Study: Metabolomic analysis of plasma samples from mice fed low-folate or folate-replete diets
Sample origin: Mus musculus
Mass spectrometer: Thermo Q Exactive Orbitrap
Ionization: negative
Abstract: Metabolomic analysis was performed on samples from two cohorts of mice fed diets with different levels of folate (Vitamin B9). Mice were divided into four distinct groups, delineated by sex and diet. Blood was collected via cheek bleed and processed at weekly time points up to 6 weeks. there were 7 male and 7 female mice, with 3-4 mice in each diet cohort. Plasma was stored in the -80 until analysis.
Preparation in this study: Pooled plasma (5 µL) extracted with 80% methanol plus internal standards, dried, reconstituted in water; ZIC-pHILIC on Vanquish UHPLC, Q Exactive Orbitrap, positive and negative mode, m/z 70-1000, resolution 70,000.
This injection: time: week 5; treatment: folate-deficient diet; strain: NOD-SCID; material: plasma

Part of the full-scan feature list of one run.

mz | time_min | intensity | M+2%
406.903 | 15.77 | 1.9e5 | 14
336.899 | 15.77 | 1.6e5 | -
484.880 | 15.77 | 4.8e4 | -
254.982 | 15.77 | 4.6e4 | -
396.866 | 15.77 | 4.2e4 | -
118.942 | 15.77 | 4.1e4 | -
282.856 | 15.79 | 8.7e4 | -
78.959 | 15.79 | 4.1e4 | -
135.945 | 15.79 | 3.9e4 | -
378.844 | 15.79 | 2.8e4 | -
158.926 | 15.81 | 9.8e4 | -
340.840 | 15.81 | 3.8e4 | -
276.848 | 15.81 | 2.7e4 | -
90.971 | 15.83 | 1.5e5 | -
370.870 | 15.83 | 5.8e4 | -
400.826 | 15.83 | 2.7e4 | -
328.926 | 15.85 | 1.4e5 | -
272.884 | 15.85 | 7.9e4 | -
335.903 | 15.85 | 4.2e4 | -
311.902 | 15.85 | 3.3e4 | -
123.902 | 15.87 | 2.5e5 | -
318.859 | 15.87 | 1.4e5 | -
293.891 | 15.87 | 5.2e4 | -
362.823 | 15.87 | 2.8e4 | -
210.932 | 15.89 | 2.7e4 | -
467.142 | 15.93 | 3.1e4 | -
265.148 | 15.95 | 3.5e4 | -
123.902 | 15.99 | 2.7e5 | -
411.091 | 16.01 | 3.2e4 | -
310.903 | 16.11 | 1.5e5 | -
286.912 | 16.11 | 4.0e4 | -
292.892 | 16.15 | 2.2e5 | -
233.925 | 16.15 | 1.2e5 | -
194.940 | 16.15 | 1.1e5 | -
195.906 | 16.15 | 6.6e4 | -
123.902 | 16.17 | 2.8e5 | -
94.993 | 16.21 | 1.2e5 | -
208.935 | 16.25 | 6.3e4 | -
173.046 | 16.29 | 3.3e4 | -
294.889 | 16.29 | 3.3e4 | -
136.992 | 16.31 | 2.7e4 | -
155.947 | 16.37 | 1.5e5 | -
114.936 | 16.37 | 8.3e4 | -
220.937 | 16.41 | 6.7e4 | -
392.864 | 16.41 | 5.6e4 | -
123.902 | 16.44 | 2.8e5 | -
156.944 | 16.46 | 1.6e5 | -
139.007 | 16.48 | 2.0e5 | -
123.902 | 16.58 | 2.8e5 | -
134.973 | 16.60 | 9.3e4 | -
140.966 | 16.60 | 6.6e4 | -
250.948 | 16.66 | 9.4e4 | -
414.846 | 16.66 | 4.0e4 | -
174.955 | 16.68 | 2.1e5 | -
234.922 | 16.70 | 8.6e4 | -
173.958 | 16.72 | 3.1e5 | -
313.932 | 16.78 | 2.7e4 | -
114.936 | 16.82 | 7.8e4 | -
174.962 | 16.82 | 4.7e4 | -
206.047 | 16.84 | 8.1e4 | -
170.997 | 17.02 | 1.9e5 | -
132.868 | 17.04 | 3.7e4 | -
290.030 | 17.04 | 3.3e4 | -
314.887 | 17.06 | 8.8e4 | -
156.952 | 17.08 | 3.4e4 | -
123.902 | 17.10 | 2.8e5 | -
436.828 | 17.10 | 2.9e4 | -
282.252 | 17.12 | 3.3e4 | -
212.835 | 17.16 | 4.2e4 | -
94.993 | 17.18 | 1.6e5 | -
254.920 | 17.20 | 7.1e4 | -
138.942 | 17.22 | 3.5e4 | -
260.929 | 17.26 | 3.3e4 | -
205.833 | 17.33 | 5.4e4 | -
203.835 | 17.33 | 4.6e4 | -
123.902 | 17.35 | 2.8e5 | -
94.993 | 17.35 | 1.5e5 | -
180.959 | 17.35 | 1.3e5 | -
114.936 | 17.35 | 7.8e4 | -
222.916 | 17.39 | 1.1e5 | -
125.900 | 17.41 | 1.2e5 | -
172.970 | 17.45 | 6.3e4 | -
204.914 | 17.47 | 1.3e5 | -
360.889 | 17.51 | 3.8e4 | -
354.880 | 17.53 | 4.0e4 | -
320.896 | 17.55 | 7.7e4 | -
154.960 | 17.55 | 6.8e4 | -
178.934 | 17.55 | 4.7e4 | -
312.012 | 17.57 | 7.5e4 | -
336.869 | 17.57 | 4.3e4 | -
224.916 | 17.57 | 3.7e4 | -
376.862 | 17.59 | 5.5e4 | -
100.986 | 17.65 | 3.0e5 | -
244.906 | 17.65 | 1.3e5 | -
246.930 | 17.65 | 1.2e5 | -
194.953 | 17.65 | 3.2e4 | -
310.878 | 17.67 | 1.1e5 | -
262.908 | 17.67 | 7.8e4 | -
328.880 | 17.67 | 6.3e4 | -
286.923 | 17.67 | 3.4e4 | -
377.984 | 17.69 | 5.8e4 | -
312.902 | 17.69 | 4.8e4 | -
214.833 | 17.69 | 4.6e4 | -
483.948 | 17.69 | 3.7e4 | -
350.871 | 17.71 | 9.1e4 | -
417.976 | 17.71 | 5.1e4 | -
394.852 | 17.71 | 5.0e4 | -
352.895 | 17.71 | 3.5e4 | -
482.826 | 17.71 | 2.8e4 | -
378.874 | 17.71 | 2.7e4 | -
416.842 | 17.73 | 8.1e4 | -
540.821 | 17.73 | 7.0e4 | -
434.857 | 17.73 | 6.4e4 | -
291.896 | 17.73 | 5.2e4 | -
456.835 | 17.73 | 5.2e4 | -
375.870 | 17.73 | 4.9e4 | -
418.867 | 17.73 | 4.7e4 | -
364.874 | 17.73 | 4.3e4 | -
474.849 | 17.73 | 4.1e4 | -
303.903 | 17.73 | 3.7e4 | -
522.806 | 17.73 | 3.3e4 | -
434.843 | 17.73 | 3.0e4 | -
408.856 | 17.75 | 6.4e4 | -
409.868 | 17.75 | 5.5e4 | -
356.886 | 17.75 | 5.5e4 | -
417.862 | 17.75 | 5.2e4 | -
646.787 | 17.75 | 5.0e4 | -
640.783 | 17.75 | 4.9e4 | -
336.889 | 17.75 | 4.9e4 | -
373.886 | 17.75 | 4.6e4 | -
515.832 | 17.75 | 4.2e4 | -
840.708 | 17.75 | 4.1e4 | -
351.891 | 17.75 | 4.0e4 | -
462.850 | 17.75 | 3.8e4 | -
389.871 | 17.75 | 3.5e4 | -
311.892 | 17.75 | 3.5e4 | -
503.824 | 17.75 | 3.4e4 | -
523.821 | 17.75 | 3.4e4 | -
946.670 | 17.75 | 2.7e4 | -
384.877 | 17.77 | 1.4e5 | -
127.898 | 17.77 | 6.0e4 | -
735.754 | 17.77 | 4.6e4 | -
576.805 | 17.77 | 3.9e4 | -
673.771 | 17.77 | 3.7e4 | -
397.860 | 17.77 | 3.7e4 | -
799.731 | 17.77 | 3.6e4 | -
355.873 | 17.77 | 3.5e4 | -
601.802 | 17.77 | 2.8e4 | -
470.843 | 17.77 | 2.7e4 | -
629.788 | 17.77 | 2.7e4 | -
80.012 | 17.79 | 2.3e5 | -
125.900 | 17.79 | 1.5e5 | -
894.704 | 17.79 | 5.8e4 | -
788.741 | 17.79 | 5.4e4 | -
693.766 | 17.79 | 5.4e4 | -
495.835 | 17.79 | 5.3e4 | -
746.749 | 17.79 | 4.8e4 | -
800.732 | 17.79 | 4.3e4 | -
779.735 | 17.79 | 3.5e4 | -
620.786 | 17.79 | 2.7e4 | -
682.773 | 17.79 | 2.7e4 | -
852.718 | 17.81 | 5.9e4 | -
841.723 | 17.81 | 5.4e4 | -
143.108 | 17.83 | 2.6e5 | -
966.016 | 17.83 | 5.8e4 | -
79.865 | 17.83 | 3.0e4 | -
877.713 | 17.85 | 3.1e5 | -
789.409 | 17.85 | 2.4e5 | -
860.053 | 17.85 | 2.1e5 | -
732.095 | 17.85 | 2.1e5 | -
838.063 | 17.85 | 2.1e5 | -
82.975 | 17.85 | 1.4e5 | -
789.742 | 17.85 | 1.2e5 | -
895.707 | 17.85 | 7.5e4 | -
790.076 | 17.85 | 7.4e4 | -
979.348 | 17.85 | 5.4e4 | -
909.037 | 17.85 | 3.9e4 | -
124.041 | 17.85 | 2.8e4 | -
739.262 | 17.87 | 1.3e5 | -
580.314 | 17.87 | 6.8e4 | -
768.086 | 17.87 | 4.3e4 | -
772.250 | 17.89 | 1.2e5 | -
838.396 | 17.89 | 8.2e4 | -
101.989 | 17.89 | 6.5e4 | -
144.111 | 17.89 | 3.9e4 | -
110.072 | 17.89 | 3.2e4 | -
824.767 | 17.89 | 3.1e4 | -
122.963 | 17.91 | 1.4e5 | -
666.283 | 17.91 | 1.2e5 | -
983.676 | 17.91 | 1.1e5 | -
686.280 | 17.91 | 1.1e5 | -
372.894 | 17.91 | 5.7e4 | -
99.006 | 17.91 | 5.5e4 | -
189.008 | 17.91 | 5.5e4 | -
84.009 | 17.91 | 4.6e4 | -
103.413 | 17.91 | 3.4e4 | -
228.943 | 17.93 | 2.4e5 | -
182.989 | 17.93 | 1.6e5 | -
163.015 | 17.93 | 1.1e5 | -
696.774 | 17.93 | 9.3e4 | -
